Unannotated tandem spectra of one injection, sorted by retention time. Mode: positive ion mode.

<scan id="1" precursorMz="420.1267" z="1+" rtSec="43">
<mass_to_charge>70.957 84.081 86.096 108.039 193.098 242.249 284.842 404.352 420.127</mass_to_charge>
<int>4 4 14 4 5 5 4 4 100</int>
</scan>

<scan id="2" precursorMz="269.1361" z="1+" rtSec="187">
<mass_to_charge>69.070 70.065 96.117 107.086 121.101 123.081 135.081 139.112 159.117 167.106 187.111 189.128 191.107 191.143 193.087 205.123 233.118 233.153 234.119 251.127 251.164 269.136</mass_to_charge>
<int>4 2 2 3 2 5 4 3 3 3 2 4 3 3 5 7 4 3 3 5 2 100</int>
</scan>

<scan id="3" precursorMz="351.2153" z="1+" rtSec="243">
<mass_to_charge>63.020 68.976 80.948 81.070 90.977 91.889 93.070 96.853 108.000 109.101 121.101 146.949 151.075 169.101 191.107 218.082 241.195 259.144 259.206 272.291 275.803 351.214</mass_to_charge>
<int>9 9 25 14 29 14 14 10 11 12 13 10 21 10 18 12 16 18 15 11 10 100</int>
</scan>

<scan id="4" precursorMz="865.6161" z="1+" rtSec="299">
<mass_to_charge>80.948 82.945 437.264 473.241 473.324 474.328</mass_to_charge>
<int>100 15 10 16 42 13</int>
</scan>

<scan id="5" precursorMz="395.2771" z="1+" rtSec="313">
<mass_to_charge>54.070 59.050 63.929 69.070 75.044 90.977 91.889 94.017 135.081 154.937 175.112 236.886 395.277</mass_to_charge>
<int>2 6 2 2 3 3 4 2 5 2 5 2 100</int>
</scan>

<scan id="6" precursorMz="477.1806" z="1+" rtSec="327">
<mass_to_charge>62.982 90.977 165.091 323.196 341.206 342.210</mass_to_charge>
<int>8 6 6 12 100 24</int>
</scan>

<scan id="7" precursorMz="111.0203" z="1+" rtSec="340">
<mass_to_charge>56.965 70.065 77.999 87.004 88.004 89.002 96.009 97.010 98.007 105.003</mass_to_charge>
<int>5 9 6 63 100 43 5 51 20 4</int>
</scan>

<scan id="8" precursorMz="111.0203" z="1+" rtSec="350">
<mass_to_charge>70.065 77.999 87.004 88.004 89.002 96.009 97.010 98.007</mass_to_charge>
<int>8 5 50 100 51 4 50 25</int>
</scan>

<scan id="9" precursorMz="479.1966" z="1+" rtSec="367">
<mass_to_charge>165.091 343.222 344.225 345.239</mass_to_charge>
<int>17 100 18 6</int>
</scan>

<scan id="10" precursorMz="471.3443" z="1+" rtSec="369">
<mass_to_charge>60.941 64.978 65.895 79.069 80.048 89.060 95.027 98.860 155.010 200.953 218.049 250.182 321.276 322.280 343.223 471.344</mass_to_charge>
<int>2 7 3 2 2 4 3 3 4 4 4 3 18 8 7 100</int>
</scan>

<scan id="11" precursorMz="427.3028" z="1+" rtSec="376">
<mass_to_charge>55.055 58.946 69.070 95.086 96.021 109.102 110.861 124.129 129.129 151.076 165.091 169.031 176.158 427.303</mass_to_charge>
<int>5 4 6 13 7 9 6 7 5 8 14 5 6 100</int>
</scan>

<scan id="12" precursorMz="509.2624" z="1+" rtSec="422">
<mass_to_charge>62.982 91.889 95.086 97.065 124.938 142.948 155.010 170.979 183.042 198.975 205.024 227.006 327.228 339.289 463.220 464.223 509.262</mass_to_charge>
<int>76 4 4 4 69 6 6 100 11 6 5 12 5 7 56 15 72</int>
</scan>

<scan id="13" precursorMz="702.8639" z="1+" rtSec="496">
<mass_to_charge>90.977 91.889 158.964 226.952 362.926</mass_to_charge>
<int>55 6 63 100 13</int>
</scan>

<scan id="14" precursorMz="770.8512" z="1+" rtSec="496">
<mass_to_charge>77.951 90.977 158.964 226.951 227.955 243.182 362.926 430.916 702.503</mass_to_charge>
<int>4 48 53 100 5 4 10 4 4</int>
</scan>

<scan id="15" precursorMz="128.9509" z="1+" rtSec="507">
<mass_to_charge>77.999 86.006 87.004 88.953 96.009 111.968 113.964</mass_to_charge>
<int>11 6 100 6 10 4 65</int>
</scan>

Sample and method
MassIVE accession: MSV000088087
